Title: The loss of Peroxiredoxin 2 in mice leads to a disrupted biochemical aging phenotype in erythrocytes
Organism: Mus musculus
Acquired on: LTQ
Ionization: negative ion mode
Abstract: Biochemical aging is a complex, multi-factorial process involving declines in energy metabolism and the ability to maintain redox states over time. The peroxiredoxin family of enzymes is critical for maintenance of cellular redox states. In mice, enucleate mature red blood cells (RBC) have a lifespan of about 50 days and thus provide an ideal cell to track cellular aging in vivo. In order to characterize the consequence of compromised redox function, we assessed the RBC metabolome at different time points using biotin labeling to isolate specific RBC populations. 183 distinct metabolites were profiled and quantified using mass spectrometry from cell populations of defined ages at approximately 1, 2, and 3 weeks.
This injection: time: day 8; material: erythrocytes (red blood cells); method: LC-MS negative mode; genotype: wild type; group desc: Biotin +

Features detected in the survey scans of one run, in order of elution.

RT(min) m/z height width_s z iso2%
6.07 209.1 5.3e3 23 - -
6.07 452.4 4.9e3 2 - -
6.07 291.3 4.6e3 12 - -
6.07 140.3 3.8e3 15 - -
6.07 830.2 3.6e3 3 - -
6.07 563.4 2.9e3 4 - -
6.07 310.2 2.8e3 3 - -
6.08 667.8 1.2e4 9 - -
6.08 804.7 1.2e4 10 - -
6.08 358.6 5.2e3 5 - -
6.08 210.3 4.9e3 3 - -
6.08 669.7 4.7e3 11 - -
6.08 389.3 3.9e3 4 - -
6.08 854.3 3.8e3 6 - -
6.08 851.5 3.7e3 3 - -
6.08 535.6 3.3e3 6 - -
6.08 814.5 2.5e3 3 - -
6.08 840.6 2.4e3 2 - -
6.08 744.5 2.0e3 4 - -
6.09 373.6 1.2e4 2 - -
6.09 257.2 8.8e3 7 - -
6.09 264.3 8.0e3 10 - -
6.09 748.5 7.1e3 10 - -
6.09 843.5 7.1e3 3 - -
6.09 775.6 6.0e3 13 - -
6.09 457.2 4.8e3 2 - -
6.09 338.9 4.7e3 3 - -
6.09 439.3 4.6e3 10 - -
6.09 903.6 4.3e3 5 - -
6.09 393.7 4.3e3 4 - -
6.09 675.6 4.2e3 16 - -
6.09 371.2 3.8e3 6 - -
6.09 821.2 3.7e3 7 - -
6.09 273.3 3.2e3 6 - -
6.09 380.3 3.1e3 13 - -
6.09 608.8 2.9e3 7 - -
6.09 307.2 1.7e3 3 - -
6.09 719.6 1.2e4 21 - -
6.09 787.5 1.1e4 6 - -
6.09 848.3 7.2e3 3 - -
6.09 889.3 6.2e3 6 - -
6.09 479.4 5.9e3 5 - -
6.09 695.8 4.8e3 5 - -
6.09 467.4 3.5e3 5 - -
6.09 378.4 3.4e3 9 - -
6.09 864.4 3.3e3 3 - -
6.09 202.2 2.8e3 8 - -
6.09 753.5 2.7e3 3 - -
6.10 664.7 1.1e4 21 - -
6.10 808.2 6.8e3 5 - -
6.10 779.8 4.0e3 3 - -
6.10 867.4 3.8e3 8 - -
6.10 309.3 3.5e3 8 - -
6.10 591.7 3.4e3 5 - -
6.10 412.9 3.4e3 4 - -
6.10 727.7 1.7e3 3 - -
6.11 637.2 1.1e4 5 - -
6.11 645.8 9.6e3 6 - -
6.11 788.9 8.6e3 6 - -
6.11 750.6 6.7e3 10 - -
6.11 732.7 5.1e3 14 1 -
6.11 408.7 5.0e3 3 - -
6.11 275.2 4.1e3 8 - -
6.11 882.2 3.1e3 3 - -
6.11 674.8 3.1e3 7 - -
6.11 328.7 1.2e4 5 - -
6.11 187.2 1.0e4 41 - -
6.11 352.4 7.0e3 3 - -
6.11 239.2 5.4e3 14 - -
6.11 400.8 4.6e3 3 - -
6.11 828.2 4.5e3 6 - -
6.11 436.5 2.9e3 4 - -
6.11 246.3 2.6e3 7 - -
6.12 859.4 9.0e3 7 - -
6.12 887.2 8.7e3 4 - -
6.12 298.4 6.3e3 11 - -
6.12 276.2 4.1e3 4 - -
6.12 843.1 4.0e3 4 - -
6.12 564.0 3.7e3 5 - -
6.12 865.5 3.1e3 5 - -
6.12 335.5 2.7e3 6 - -
6.12 617.6 2.1e3 3 - -
6.12 350.4 1.5e3 3 - -
6.13 655.0 9.3e3 3 - -
6.13 802.4 6.5e3 7 - -
6.13 723.2 5.6e3 7 - -
6.13 476.6 5.6e3 14 - -
6.13 902.8 4.8e3 14 - -
6.13 218.4 4.7e3 3 - -
6.13 250.3 4.4e3 16 - -
6.13 856.1 4.3e3 3 - -
6.13 777.5 4.2e3 4 - -
6.13 751.5 4.0e3 3 - -
6.13 823.3 3.0e3 4 - -
6.13 595.5 2.9e3 8 - -
6.14 381.4 1.2e4 3 - -
6.14 720.7 1.1e4 3 - -
6.14 677.2 9.7e3 6 - -
6.14 847.9 9.2e3 2 - -
6.14 399.9 7.5e3 3 - -
6.14 714.5 7.2e3 8 - -
6.14 688.8 6.3e3 3 - -
6.14 176.2 5.6e3 8 - -
6.14 768.6 4.1e3 11 - -
6.14 504.6 2.7e3 8 - -
6.14 263.2 2.7e3 3 - -
6.14 288.3 2.6e3 6 - -
6.14 506.4 1.1e4 3 - -
6.14 859.1 1.0e4 5 - -
6.14 397.3 8.9e3 6 - -
6.14 842.3 7.8e3 3 - -
6.14 464.5 5.6e3 6 - -
6.14 821.3 5.3e3 11 - -
6.14 441.5 5.3e3 3 - -
6.14 453.4 4.1e3 12 - -
6.14 695.5 3.8e3 5 - -
6.14 869.2 3.0e3 11 - -
6.14 491.0 2.8e3 3 - -
6.14 641.5 2.3e3 5 - -
6.15 870.2 1.3e4 15 1 -
6.15 353.0 9.3e3 3 - -
6.15 668.8 7.8e3 9 - -
6.15 178.2 5.0e3 9 - -
6.15 358.3 5.0e3 6 - -
6.15 226.2 5.0e3 4 - -
6.15 593.6 4.8e3 5 - -
6.15 709.4 4.6e3 4 - -
6.15 305.4 3.9e3 7 - -
6.15 541.8 3.8e3 5 - -
6.15 142.2 3.5e3 11 - -
6.15 413.5 3.3e3 9 - -
6.15 553.3 2.9e3 5 - -
6.15 370.6 2.7e3 6 - -
6.15 483.4 2.7e3 4 - -
6.16 887.8 7.4e3 5 - -
6.16 204.3 3.8e3 6 - -
6.16 416.3 3.0e3 8 - -
6.16 878.6 2.9e3 5 - -
6.16 677.8 9.3e3 4 - -
6.16 282.4 8.8e3 8 - -
6.16 355.1 8.6e3 6 - -
6.16 505.6 8.3e3 4 - -
6.16 421.5 6.0e3 6 - -
6.16 793.8 4.4e3 3 - -
6.16 695.3 4.3e3 4 - -
6.16 915.5 3.4e3 5 - -
6.16 840.4 3.2e3 3 - -
6.16 383.5 3.1e3 9 - -
6.16 369.5 3.0e3 8 - -
6.16 365.3 2.9e3 8 - -
6.16 468.2 2.8e3 3 - -
6.16 342.2 2.8e3 4 - -
6.16 632.6 2.6e3 5 - -
6.16 797.8 2.2e3 6 - -
6.17 715.6 5.7e3 10 - -
6.17 867.2 5.2e3 3 - -
6.17 562.7 4.2e3 4 - -
6.17 803.5 4.1e3 10 - -
6.17 237.2 3.6e3 9 - -
6.17 596.4 3.2e3 6 - -
6.17 452.6 2.8e3 6 - -
6.17 825.4 2.4e3 3 - -
6.17 538.4 2.4e3 5 - -
6.17 594.6 2.1e3 9 - -
6.18 841.9 7.4e3 2 - -
6.18 872.2 6.5e3 14 - -
6.18 638.5 6.3e3 15 - -
6.18 392.8 6.3e3 4 - -
6.18 708.8 3.7e3 8 - -
6.18 702.7 3.1e3 5 - -
6.18 915.9 3.0e3 5 - -
6.18 801.7 3.0e3 3 - -
6.18 238.2 2.6e3 6 - -
6.18 323.3 2.1e3 4 - -
6.18 506.0 1.1e4 7 - -
6.18 399.1 1.1e4 3 - -
6.18 676.8 7.6e3 3 - -
6.18 506.8 7.5e3 4 - -
6.18 592.5 7.3e3 8 - -
6.18 901.6 7.0e3 9 - -
6.18 722.6 6.9e3 4 - -
6.18 847.4 6.7e3 3 - -
6.18 657.0 6.1e3 5 1 -
6.18 388.8 5.3e3 3 - -
6.18 374.5 5.1e3 4 - -
6.18 375.4 4.3e3 5 - -
6.18 807.9 3.8e3 5 - -
6.18 627.4 3.5e3 7 1 -
6.18 268.3 3.2e3 8 - -
6.18 296.3 3.2e3 5 - -
6.18 349.3 3.0e3 5 - -
6.18 619.6 2.9e3 5 - -
6.18 488.4 2.9e3 3 - -
6.18 696.5 2.7e3 3 - -
6.18 307.2 2.4e3 3 - -
6.19 420.3 7.5e3 6 - -
6.19 860.2 7.4e3 1 - -
6.19 802.4 4.7e3 2 - -
6.19 443.4 4.6e3 6 - -
6.19 478.4 4.0e3 8 - -
6.19 919.1 3.7e3 3 - -
6.19 701.8 3.1e3 2 - -
6.19 424.3 3.0e3 2 - -
6.19 451.5 3.0e3 13 - -
6.19 674.8 2.9e3 6 - -
6.19 290.4 2.7e3 4 - -
6.19 670.2 2.6e3 7 - -
6.19 567.8 2.1e3 5 - -
6.19 904.9 1.9e3 7 - -
6.20 398.7 1.2e4 6 - -
6.20 654.0 8.3e3 3 - -
6.20 655.0 6.7e3 3 - -
6.20 527.3 6.4e3 3 - -
6.20 689.3 4.9e3 4 - -
6.20 474.6 4.6e3 7 - -
6.20 392.4 4.2e3 7 - -
6.20 734.5 4.1e3 7 - -
6.20 843.0 3.8e3 4 - -
6.20 688.5 3.8e3 6 - -
6.20 310.5 3.2e3 10 - -
6.20 710.6 2.6e3 7 - -
6.21 836.4 7.4e3 8 - -
6.21 353.3 5.8e3 5 - -
6.21 520.5 5.3e3 7 1 -
6.21 827.9 5.3e3 3 - -
6.21 844.5 4.8e3 4 - -
6.21 354.3 4.1e3 2 - -
6.21 433.4 3.8e3 5 - -
6.21 461.5 3.8e3 4 - -
6.21 432.5 3.5e3 21 - -
6.21 508.6 3.2e3 9 - -
6.21 796.5 2.7e3 5 - -
6.21 778.4 2.6e3 6 - -
6.21 823.4 2.5e3 6 - -
6.21 478.7 2.4e3 5 - -
6.21 565.6 1.6e3 3 - -
6.21 861.4 1.0e4 11 - -
6.21 352.5 8.8e3 6 - -
6.21 329.0 7.3e3 8 - -
6.21 552.6 6.1e3 5 - -
6.21 694.2 4.4e3 2 - -
6.21 438.5 4.3e3 3 - -
6.21 407.9 4.3e3 5 - -
6.21 793.4 4.0e3 6 - -
6.21 687.5 2.7e3 3 - -
6.21 850.6 2.6e3 6 - -
6.21 376.3 2.1e3 8 - -
6.21 556.5 1.7e3 3 - -
6.22 373.5 7.2e3 3 - -
6.22 804.9 6.5e3 4 - -
6.22 423.1 5.9e3 8 - -
6.22 590.5 3.8e3 4 - -
6.22 371.5 3.5e3 7 - -
6.22 868.1 3.3e3 6 - -
6.22 247.2 2.4e3 6 - -
6.22 582.2 2.3e3 3 - -
6.22 838.4 2.0e3 4 - -
6.23 102.2 8.2e3 43 - -
6.23 382.6 7.0e3 3 - -
6.23 439.6 3.2e3 4 - -
6.23 340.7 3.2e3 2 - -
6.23 829.5 2.9e3 5 - -
6.23 632.9 2.2e3 6 - -
6.23 861.7 8.6e3 5 - -
6.23 415.2 5.1e3 6 - -
6.23 860.6 5.0e3 3 - -
6.23 566.6 4.6e3 5 - -
6.23 824.6 3.7e3 4 - -
6.23 903.7 2.8e3 5 - -
6.23 828.2 2.7e3 4 - -
6.23 534.4 2.3e3 7 - -
6.23 482.3 1.9e3 4 - -
6.23 776.4 1.8e3 3 - -
6.23 840.2 1.6e3 3 - -
6.24 506.6 9.1e3 3 1 -
6.24 419.5 7.4e3 2 - -
6.24 784.5 4.9e3 5 - -
6.24 329.7 4.9e3 8 - -
6.24 693.6 4.6e3 3 - -
6.24 287.4 3.7e3 3 - -
6.24 837.4 3.4e3 7 - -
6.24 248.3 3.4e3 5 - -
6.24 100.4 3.3e3 3 - -
6.24 379.2 2.9e3 5 - -
6.24 386.7 2.2e3 5 - -
6.24 587.4 1.4e3 3 - -
6.24 110.3 1.3e3 3 - -
6.25 885.4 6.8e3 4 - -
6.25 846.5 5.9e3 3 - -
6.25 453.4 3.9e3 3 - -
6.25 659.0 3.6e3 5 - -
6.25 343.3 3.4e3 4 - -
6.25 585.3 3.3e3 4 - -
6.25 385.6 2.7e3 3 - -
6.25 280.4 2.5e3 6 - -
6.25 362.4 2.1e3 2 - -
6.25 700.8 1.7e3 4 - -
6.25 675.8 1.7e3 3 - -
6.26 692.0 9.3e3 4 - -
6.26 505.4 7.0e3 3 - -
6.26 400.2 5.6e3 3 - -
6.26 352.7 5.5e3 3 - -
6.26 363.3 4.4e3 4 - -
6.26 326.6 4.2e3 5 - -
6.26 553.5 4.1e3 4 - -
6.26 721.4 3.8e3 7 - -
6.26 616.5 3.1e3 3 - -
6.26 274.7 2.7e3 2 - -
6.26 850.1 2.7e3 4 - -
6.26 708.0 2.6e3 4 - -
6.26 378.2 2.2e3 4 - -
6.26 725.6 2.1e3 3 - -
6.26 610.9 1.4e3 3 - -
6.26 911.9 1.3e3 3 - -
6.26 816.6 1.1e3 5 - -
6.26 430.5 9.1e3 3 - -
6.26 847.7 8.6e3 5 - -
6.26 462.8 4.9e3 2 - -
6.26 822.3 4.0e3 7 - -
6.26 694.6 3.8e3 4 - -
6.26 808.2 3.6e3 2 - -
6.26 809.3 3.5e3 7 - -
6.26 705.6 3.3e3 3 - -
6.26 384.9 2.8e3 2 - -
6.26 709.4 2.5e3 3 - -
6.26 623.8 2.4e3 4 - -
6.26 536.7 2.2e3 4 - -
6.26 457.4 2.0e3 3 - -
6.26 533.9 1.8e3 3 - -
6.26 289.1 1.7e3 4 - -
6.26 290.2 1.7e3 3 - -
6.26 391.9 1.7e3 3 - -
6.26 358.5 1.5e3 6 - -
6.26 336.4 1.5e3 4 - -
6.26 294.2 1.4e3 6 - -
6.26 496.4 1.2e3 5 - -
6.27 654.7 8.9e3 3 - -
6.27 441.2 7.1e3 4 1 -
6.27 583.7 4.4e3 3 - -
6.27 391.3 4.2e3 9 - -
6.27 637.5 4.1e3 4 - -
6.27 780.4 4.1e3 3 - -
6.27 387.3 4.0e3 2 - -
6.27 804.0 3.0e3 4 - -
6.27 590.7 2.8e3 3 - -
6.27 567.6 2.7e3 4 - -
6.27 416.4 2.5e3 6 - -
6.27 618.7 2.2e3 3 - -
6.27 746.6 1.7e3 2 - -
6.28 425.2 8.7e3 2 - -
6.28 330.6 7.6e3 5 - -
6.28 354.7 5.3e3 4 - -
6.28 426.3 4.5e3 3 - -
6.28 707.5 4.2e3 3 - -
6.28 584.7 3.2e3 3 - -
6.28 273.2 2.9e3 5 - -
6.28 668.5 2.9e3 1 - -
6.28 369.3 2.9e3 2 - -
6.28 292.5 2.5e3 5 - -
6.28 586.3 1.8e3 6 - -
6.28 542.6 1.5e3 2 - -
6.28 491.5 1.4e3 6 - -
6.28 442.8 5.9e3 9 - -
6.28 397.8 1.8e3 3 - -
6.28 432.4 1.3e3 5 - -
6.29 242.2 5.7e3 3 - -
6.29 218.2 3.1e3 4 - -
6.29 490.4 1.7e3 3 - -
6.30 240.3 1.8e3 5 - -
6.31 370.6 1.9e3 4 - -
6.31 502.5 1.8e3 6 - -
6.31 334.6 6.9e3 7 1 -
6.31 312.5 5.6e3 9 - -
6.31 304.5 2.0e3 4 - -
6.31 546.7 1.9e3 5 - -
6.31 323.4 1.9e3 3 - -
6.31 348.7 1.6e3 4 - -
6.31 438.7 1.6e3 4 - -
6.31 337.4 1.4e3 3 - -
6.31 349.8 1.4e3 4 - -
6.31 390.4 1.3e3 3 - -
6.31 483.7 1.2e3 4 - -
6.32 458.7 2.4e3 2 - -
6.32 395.9 2.4e3 3 - -
6.32 373.5 2.4e3 3 - -
6.32 349.3 1.9e3 4 - -
6.32 575.7 1.5e3 2 - -
6.32 408.8 1.3e3 3 - -
6.33 440.7 4.3e3 4 1 -
6.33 400.9 3.7e3 8 - -
6.33 387.5 2.9e3 3 - -
6.33 414.4 2.5e3 3 - -
6.33 443.8 1.9e3 3 - -
6.33 437.5 1.7e3 6 - -
6.33 425.8 1.5e3 2 - -
6.33 508.6 1.1e3 2 - -
6.33 671.5 9.7e2 4 - -
6.33 368.4 9.7e2 4 - -
6.34 462.5 3.3e3 3 - -
6.34 327.4 2.8e3 3 - -
